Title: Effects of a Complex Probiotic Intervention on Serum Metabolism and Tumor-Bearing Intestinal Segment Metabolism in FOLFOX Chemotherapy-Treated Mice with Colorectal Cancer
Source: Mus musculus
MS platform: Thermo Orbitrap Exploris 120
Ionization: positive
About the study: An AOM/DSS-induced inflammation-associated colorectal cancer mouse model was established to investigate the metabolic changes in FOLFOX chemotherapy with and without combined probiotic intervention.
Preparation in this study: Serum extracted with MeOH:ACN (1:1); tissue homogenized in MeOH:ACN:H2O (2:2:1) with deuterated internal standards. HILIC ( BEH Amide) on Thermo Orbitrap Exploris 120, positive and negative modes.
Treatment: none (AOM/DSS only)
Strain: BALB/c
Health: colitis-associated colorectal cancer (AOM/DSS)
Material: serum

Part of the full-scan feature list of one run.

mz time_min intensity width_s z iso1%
176.093 3.88 7.3e4 7 - -
226.211 3.88 6.5e4 34 - -
388.071 3.88 6.2e4 3 - -
262.129 3.89 2.7e6 3 - -
276.144 3.89 2.4e6 3 - -
203.139 3.89 8.0e5 11 1 9
357.214 3.89 6.5e5 4 1 16
309.129 3.89 3.1e5 5 - -
225.121 3.89 1.9e5 9 - -
220.020 3.89 1.6e5 5 - -
331.112 3.89 1.0e5 5 - -
96.056 3.89 8.9e4 20 - -
159.088 3.89 7.9e4 14 - -
290.135 3.89 6.7e4 8 - -
134.081 3.91 8.7e4 5 - -
176.067 3.92 4.9e5 2 - -
189.160 3.92 4.8e5 37 - -
334.186 3.92 4.7e5 3 - -
218.125 3.92 1.3e5 3 - -
156.102 3.94 6.1e5 4 - -
157.170 3.94 1.0e5 13 - -
265.116 3.94 7.4e4 19 - -
184.073 3.95 1.4e6 3 - -
256.095 3.95 1.2e6 4 1 10
278.077 3.95 7.6e5 3 - -
294.051 3.95 2.6e5 3 - -
266.160 3.95 2.0e5 4 - -
842.739 3.95 1.9e5 3 - -
850.066 3.95 1.7e5 3 - -
429.211 3.95 9.6e4 19 - -
296.087 3.95 9.3e4 3 - -
446.136 3.95 8.0e4 13 - -
178.058 3.95 7.3e4 18 - -
220.118 3.96 1.2e5 3 - -
260.172 3.96 8.9e4 6 - -
306.155 3.97 6.1e5 3 - -
219.098 3.97 4.5e5 5 - -
162.076 3.97 3.1e5 7 - -
287.172 3.97 1.7e5 3 - -
468.294 4.00 8.8e4 5 - -
261.145 4.02 2.3e6 3 - -
213.124 4.02 2.4e5 7 - -
308.092 4.02 1.5e5 3 - -
263.112 4.02 1.2e5 3 - -
266.173 4.02 1.2e5 19 - -
121.069 4.02 1.1e5 4 - -
197.140 4.02 1.0e5 19 - -
262.982 4.02 6.7e4 19 - -
212.103 4.02 6.5e4 6 - -
285.094 4.02 6.4e4 3 - -
314.124 4.03 7.6e5 5 1 15
246.145 4.03 5.7e5 3 - -
286.140 4.03 2.4e5 4 - -
301.141 4.03 1.2e5 19 1 21
107.967 4.03 1.1e5 19 - -
207.098 4.04 2.1e5 6 - -
137.107 4.04 1.2e5 21 - -
246.156 4.04 7.3e4 6 - -
249.096 4.06 1.8e5 3 - -
144.928 4.06 1.2e5 19 - -
227.114 4.07 9.8e5 5 1 10
250.178 4.07 1.8e5 19 - -
281.049 4.07 1.5e5 18 - -
245.125 4.07 1.1e5 4 - -
210.088 4.07 9.9e4 3 - -
156.088 4.07 9.2e4 8 - -
252.157 4.07 7.4e4 19 - -
316.188 4.07 6.5e4 18 - -
229.119 4.09 2.5e6 4 1 11
122.081 4.09 7.3e5 15 - -
133.097 4.09 4.8e5 20 - -
275.135 4.09 1.1e5 3 - -
140.093 4.09 8.0e4 8 - -
298.188 4.09 6.7e4 19 - -
110.071 4.10 3.3e5 9 - -
289.151 4.10 8.2e4 3 - -
205.082 4.11 1.5e6 6 1 8
249.108 4.11 2.5e5 10 - -
295.096 4.11 2.2e5 5 - -
188.055 4.11 1.6e5 6 - -
231.098 4.11 1.2e5 9 - -
144.982 4.13 6.7e5 51 - -
276.196 4.13 5.4e5 5 1 19
133.061 4.13 5.2e5 7 - -
137.983 4.13 4.3e5 2 - -
332.157 4.13 3.9e5 3 - -
146.981 4.13 3.1e5 51 - -
114.055 4.13 2.9e5 30 - -
134.045 4.13 2.1e5 6 - -
220.916 4.13 1.6e5 4 - -
257.933 4.13 1.6e5 3 - -
277.180 4.13 1.1e5 4 - -
256.094 4.13 9.3e4 6 - -
218.975 4.13 9.2e4 4 - -
88.039 4.13 8.9e4 8 - -
407.229 4.13 7.4e4 36 - -
212.165 4.13 7.1e4 97 - -
234.185 4.13 7.0e4 6 - -
82.065 4.13 6.9e4 40 - -
142.939 4.14 7.3e5 6 - -
310.176 4.14 3.1e5 5 - -
158.912 4.14 2.0e5 5 - -
338.342 4.14 1.7e5 5 1 21
226.180 4.14 1.4e5 92 - -
240.906 4.14 1.0e5 5 - -
340.865 4.14 9.0e4 5 - -
191.066 4.14 8.4e4 4 - -
128.071 4.15 2.7e6 17 1 7
333.141 4.15 1.6e6 3 - -
226.084 4.15 1.1e6 5 1 7
262.888 4.15 6.2e5 5 - -
242.079 4.15 3.5e5 5 - -
278.862 4.15 3.3e5 5 - -
144.066 4.15 2.8e5 36 - -
288.253 4.15 2.6e5 6 1 18
398.812 4.15 2.6e5 5 - -
293.098 4.15 1.8e5 5 - -
244.191 4.15 1.3e5 87 - -
155.045 4.15 8.4e4 31 - -
414.786 4.15 6.9e4 5 - -
84.044 4.16 1.2e6 5 1 4
235.092 4.16 7.7e5 4 - -
148.060 4.16 5.7e5 10 - -
309.129 4.16 4.5e5 3 1 14
382.837 4.16 3.3e5 5 - -
298.101 4.16 3.2e5 4 - -
336.088 4.16 2.3e5 4 - -
262.103 4.16 2.3e5 4 - -
259.093 4.16 2.0e5 4 - -
166.053 4.16 1.6e5 8 - -
213.087 4.16 1.3e5 3 - -
202.071 4.16 1.2e5 5 - -
175.071 4.16 1.2e5 9 - -
518.761 4.16 1.0e5 5 - -
502.788 4.16 1.0e5 5 - -
703.576 4.16 9.5e4 6 1 40
496.340 4.16 8.6e4 6 - -
408.181 4.16 7.8e4 94 - -
136.064 4.16 7.0e4 5 - -
305.146 4.18 1.9e6 3 1 11
132.066 4.18 3.1e5 8 - -
177.106 4.18 2.4e5 5 - -
284.870 4.18 1.7e5 5 - -
365.174 4.18 1.6e5 9 1 17
213.066 4.18 1.4e5 27 - -
166.086 4.18 1.4e5 125 - -
300.844 4.18 1.2e5 5 - -
288.119 4.18 1.2e5 3 - -
182.081 4.18 1.1e5 45 - -
148.074 4.18 1.1e5 9 - -
150.058 4.18 1.1e5 13 - -
404.819 4.18 8.3e4 5 - -
142.061 4.18 8.2e4 16 - -
218.092 4.18 7.4e4 9 - -
420.794 4.18 6.8e4 5 - -
164.921 4.19 2.1e5 12 - -
180.894 4.19 1.3e5 17 - -
168.077 4.19 1.1e5 59 - -
163.050 4.19 9.9e4 31 - -
285.119 4.19 6.9e4 9 - -
111.066 4.19 6.7e4 39 - -
247.129 4.20 3.7e5 9 1 12
232.140 4.20 2.3e5 6 - -
188.176 4.20 1.1e5 67 - -
211.192 4.20 6.7e4 58 - -
203.139 4.22 3.0e5 10 - -
174.135 4.22 2.6e5 10 - -
351.159 4.22 2.1e5 10 1 15
233.113 4.22 1.4e5 3 - -
174.098 4.22 1.3e5 12 - -
156.087 4.22 1.3e5 6 - -
143.082 4.22 1.0e5 82 - -
180.088 4.23 6.3e5 4 - -
173.021 4.23 1.2e5 10 - -
204.134 4.23 1.2e5 14 - -
182.058 4.23 6.9e4 3 - -
327.080 4.24 3.7e5 3 - -
186.099 4.24 1.2e5 15 - -
212.043 4.26 1.5e5 3 - -
253.202 4.26 6.9e4 65 - -
214.059 4.26 6.4e4 24 - -
266.160 4.28 2.7e5 4 - -
140.118 4.30 1.4e5 60 - -
597.787 4.31 2.3e5 6 2 59
322.660 4.31 8.0e4 3 - -
551.239 4.34 1.0e5 5 - -
128.954 4.34 8.8e4 32 - -
156.068 4.35 1.7e5 7 - -
156.065 4.35 7.4e4 10 - -
156.949 4.38 8.6e4 28 - -
140.093 4.39 5.0e5 20 1 6
198.135 4.39 1.1e5 6 - -
156.069 4.40 1.9e5 11 - -
158.104 4.40 8.3e4 17 - -
263.160 4.40 7.6e4 26 - -
277.103 4.42 6.8e4 7 - -
110.071 4.43 1.7e6 14 - -
255.134 4.43 2.6e5 11 1 14
404.176 4.43 2.4e5 6 1 21
332.193 4.45 1.1e5 9 - -
239.187 4.45 6.3e4 54 - -
337.172 4.46 2.5e6 10 1 12
225.123 4.46 7.3e5 9 1 13
712.832 4.46 2.3e5 5 2 82
662.809 4.46 1.0e5 3 - -
239.139 4.46 9.2e4 18 - -
295.150 4.47 3.6e5 13 1 13
144.928 4.47 6.4e4 36 - -
110.071 4.51 1.9e6 6 - -
178.059 4.51 1.4e5 31 - -
156.090 4.51 6.5e4 8 - -
156.084 4.53 1.6e5 6 - -
783.335 4.53 1.3e5 3 - -
200.041 4.53 6.5e4 32 - -
233.150 4.54 8.1e5 3 - -
790.883 4.54 1.1e5 6 2 75
740.358 4.54 9.6e4 3 - -
156.088 4.55 1.1e5 28 - -
219.134 4.55 7.2e4 16 - -
820.869 4.57 2.2e6 4 2 83
770.345 4.57 7.5e5 4 2 73
831.860 4.57 3.7e5 5 2 88
861.386 4.57 2.8e5 3 2 79
359.125 4.57 2.4e5 34 - -
291.155 4.57 2.0e5 11 - -
205.118 4.57 1.4e5 13 - -
781.336 4.57 1.3e5 5 2 75
842.850 4.57 1.0e5 5 - -
156.063 4.57 8.0e4 8 - -
288.088 4.57 7.2e4 37 - -
170.129 4.57 6.4e4 110 - -
375.099 4.58 1.3e5 34 - -
969.595 4.58 8.9e4 6 - -
402.098 4.58 8.0e4 22 - -
606.943 4.59 4.1e5 5 3 74
599.616 4.59 3.4e5 5 3 78
281.049 4.59 2.5e5 16 - -
1090.541 4.59 1.4e5 26 - -
247.165 4.59 1.0e5 16 - -
266.173 4.59 9.9e4 43 - -
1096.288 4.59 8.3e4 17 - -
318.203 4.59 8.2e4 7 - -
415.135 4.59 6.9e4 4 - -
316.979 4.59 6.7e4 21 - -
898.920 4.61 1.4e6 5 2 86
848.396 4.61 3.5e5 5 2 99
1093.664 4.61 1.7e5 17 - -
1093.540 4.61 1.7e5 19 1 39
909.910 4.61 1.3e5 4 2 92
1095.914 4.61 1.2e5 13 - -
430.162 4.61 9.5e4 16 - -
1093.914 4.61 8.9e4 22 2 73
969.817 4.61 8.7e4 10 - -
1096.164 4.61 8.2e4 11 1 50
971.264 4.61 7.7e4 15 - -
876.638 4.61 7.7e4 13 - -
304.162 4.62 1.2e6 9 1 11
977.244 4.62 1.7e5 4 2 73
977.494 4.62 1.5e5 3 - -
386.124 4.62 9.9e4 17 - -
1098.413 4.62 7.7e4 27 - -
446.136 4.62 7.2e4 13 - -
262.051 4.63 3.9e5 7 1 9
982.740 4.63 3.9e5 4 2 79
982.988 4.63 3.9e5 4 - -
1093.292 4.63 2.3e5 28 - -
884.388 4.63 1.7e5 3 2 89
982.488 4.63 1.7e5 4 1 98
206.055 4.63 1.3e5 6 - -
239.001 4.63 1.0e5 22 - -
988.235 4.63 1.0e5 3 - -
1095.290 4.63 9.4e4 20 2 109
973.928 4.63 8.6e4 33 - -
1094.164 4.63 7.3e4 12 2 102
293.171 4.64 1.9e5 14 1 27
217.155 4.64 1.6e5 16 - -
1090.290 4.64 7.8e4 12 - -
1093.416 4.66 1.8e5 27 1 36
1092.291 4.66 1.4e5 9 - -
1093.789 4.66 1.3e5 15 1 52
307.150 4.66 8.4e4 19 - -
275.160 4.66 8.3e4 14 - -
1090.037 4.66 6.8e4 11 - -
262.140 4.66 6.6e4 8 - -
276.155 4.67 7.7e5 9 1 12
1095.665 4.67 1.2e5 12 1 53
1092.164 4.67 1.1e5 10 2 211
1092.039 4.67 1.0e5 9 2 173
1094.039 4.67 8.9e4 14 1 88
221.150 4.68 8.6e5 13 1 8
318.130 4.68 1.9e5 62 1 19
289.140 4.68 1.6e5 35 - -
241.031 4.68 1.4e5 24 - -
1094.288 4.68 6.7e4 17 - -
427.096 4.70 3.1e5 16 1 15
399.145 4.70 1.3e5 24 - -
370.074 4.70 8.8e4 18 - -
1090.164 4.70 7.5e4 19 - -
1098.538 4.70 6.7e4 25 - -
974.039 4.71 8.4e4 35 - -
449.078 4.71 6.8e4 14 - -
375.224 4.72 5.1e5 2 - -
156.085 4.72 2.6e5 42 - -
124.087 4.72 1.7e5 62 - -
158.081 4.72 1.4e5 62 - -
95.060 4.72 1.3e5 71 - -
1095.165 4.72 8.7e4 18 - -
974.151 4.72 8.7e4 12 - -
876.737 4.72 7.6e4 12 - -
642.326 4.72 6.4e4 5 3 100
110.071 4.73 2.1e6 36 1 6
156.070 4.73 2.6e5 20 - -
613.159 4.73 1.7e5 17 1 25
204.147 4.73 1.3e5 14 - -
974.260 4.73 6.7e4 30 - -
156.069 4.75 2.8e5 31 - -
242.642 4.76 5.8e5 4 2 24
157.074 4.76 3.2e5 56 - -
203.140 4.76 1.5e5 11 - -
158.165 4.76 6.7e4 79 - -
70.065 4.77 5.2e5 4 - -
484.277 4.77 1.2e5 3 - -
82.053 4.77 7.8e4 41 - -
172.108 4.77 6.5e4 18 - -
205.155 4.80 8.1e5 13 1 9
142.948 4.80 7.5e4 15 - -
115.087 4.81 1.9e6 19 1 5
218.150 4.81 2.0e5 13 - -
156.091 4.81 7.4e4 18 - -
156.070 4.82 2.1e5 9 - -
279.686 4.82 1.4e5 6 2 32
200.023 4.82 8.6e4 54 - -
220.925 4.82 8.1e4 34 - -
973.818 4.82 8.1e4 21 - -
976.148 4.82 7.2e4 13 - -
145.097 4.82 6.3e4 73 - -
160.108 4.84 8.0e4 5 - -
1098.287 4.84 7.3e4 27 - -
188.139 4.85 9.2e5 11 1 7
70.065 4.85 8.5e5 22 1 6
117.074 4.85 2.9e5 21 - -
143.118 4.85 7.9e4 4 - -
1038.647 4.86 8.8e4 15 - -
1039.023 4.86 6.6e4 16 - -
175.110 4.87 5.6e5 25 - -
1093.044 4.87 2.7e5 35 - -
874.537 4.87 9.9e4 8 - -
197.101 4.87 9.1e4 17 - -
875.941 4.87 8.1e4 26 1 61
874.337 4.87 7.9e4 26 - -
174.124 4.89 4.3e5 14 - -
1093.168 4.89 2.7e5 33 1 23
272.018 4.89 1.7e5 38 - -
1090.418 4.89 1.2e5 6 - -
175.103 4.89 1.0e5 4 - -
973.599 4.89 7.0e4 37 - -
189.135 4.90 1.7e6 22 1 8
240.111 4.90 4.1e5 4 - -
197.988 4.90 1.0e5 62 - -
274.013 4.90 6.4e4 39 - -
971.152 4.90 6.4e4 9 3 167
876.838 4.90 6.4e4 20 - -
191.139 4.91 2.6e6 16 1 9
158.092 4.91 3.9e5 24 - -
1092.920 4.91 3.2e5 38 - -
1092.795 4.91 2.9e5 30 - -
521.021 4.91 2.3e5 7 2 56
297.145 4.91 1.3e5 37 - -
874.438 4.91 1.2e5 26 - -
260.172 4.91 7.7e4 14 - -
203.140 4.91 6.5e4 11 - -
176.116 4.92 8.8e5 24 1 4
521.272 4.92 2.4e5 7 - -
260.197 4.92 2.3e5 4 - -
157.108 4.92 1.8e5 22 - -
1090.667 4.92 1.5e5 17 2 69
876.041 4.92 1.5e5 10 - -
874.738 4.92 1.0e5 13 - -
253.096 4.92 8.2e4 26 - -
1098.162 4.92 8.0e4 26 - -
969.928 4.92 6.5e4 20 - -
973.267 4.92 6.4e4 28 - -
84.081 4.94 1.0e6 19 1 6
130.097 4.94 3.4e5 27 - -
319.161 4.94 2.3e5 20 - -
131.090 4.94 2.2e5 16 - -
971.598 4.94 1.8e5 8 - -
876.341 4.94 1.4e5 16 - -
1091.042 4.94 1.3e5 13 - -
876.141 4.94 1.3e5 20 - -
971.375 4.94 1.1e5 16 3 96
973.708 4.94 9.7e4 23 - -
1038.897 4.94 7.1e4 29 - -
1091.291 4.94 6.7e4 24 - -
1090.918 4.95 1.7e5 19 - -
1090.793 4.95 1.6e5 35 - -
148.110 4.95 1.0e5 15 - -
1038.772 4.95 9.6e4 8 - -
969.705 4.95 8.7e4 12 - -
876.241 4.96 1.3e5 13 - -
